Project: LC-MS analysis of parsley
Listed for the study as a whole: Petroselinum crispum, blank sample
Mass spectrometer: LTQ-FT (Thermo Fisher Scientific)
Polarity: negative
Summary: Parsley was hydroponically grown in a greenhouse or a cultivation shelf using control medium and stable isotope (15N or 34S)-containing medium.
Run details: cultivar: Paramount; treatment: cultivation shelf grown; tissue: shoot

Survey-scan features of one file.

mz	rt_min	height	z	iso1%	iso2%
935.4136	44.49	4.5e4	1	37	-
461.2394	44.49	3.4e4	-	-	-
869.4025	44.49	3.4e4	1	31	-
715.2452	44.49	3.3e4	1	26	-
539.2268	44.49	2.2e4	-	-	-
697.3650	44.52	5.9e4	1	36	-
816.2075	44.52	4.1e4	-	-	-
457.1715	44.52	3.7e4	1	25	-
593.2816	44.52	3.5e4	-	-	-
501.2345	44.52	2.9e4	1	33	-
635.1257	44.55	2.9e4	1	33	-
629.1722	44.59	1.0e5	1	25	8
613.2137	44.59	4.2e4	-	-	-
769.3863	44.59	3.7e4	1	34	-
509.1303	44.59	3.1e4	1	28	-
695.3493	44.59	2.6e4	-	-	-
761.3445	44.59	2.3e4	-	-	-
487.1821	44.62	1.1e5	1	24	-
811.3604	44.62	4.9e4	1	36	-
883.3816	44.62	4.8e4	1	52	-
813.3765	44.62	4.6e4	1	39	-
693.2772	44.62	2.9e4	-	-	-
458.1879	44.65	4.8e4	1	20	-
485.1667	44.65	4.1e4	1	23	-
905.3303	44.65	3.7e4	1	44	-
727.3757	44.65	3.1e4	1	35	-
483.2085	44.65	2.6e4	-	-	-
881.3655	44.65	2.5e4	-	-	-
529.2139	44.65	2.4e4	-	-	-
621.2762	44.65	2.2e4	-	-	-
762.2251	44.69	7.8e4	1	38	-
431.1556	44.69	4.8e4	-	-	-
827.2985	44.69	2.9e4	-	-	-
743.3157	44.69	2.5e4	-	-	-
565.1565	44.72	4.9e4	1	25	-
1017.4408	44.72	3.4e4	1	58	-
611.1618	44.72	2.9e4	1	27	-
690.9638	44.72	2.5e4	-	-	-
895.3819	44.72	2.2e4	-	-	-
431.0986	44.76	8.4e4	1	20	-
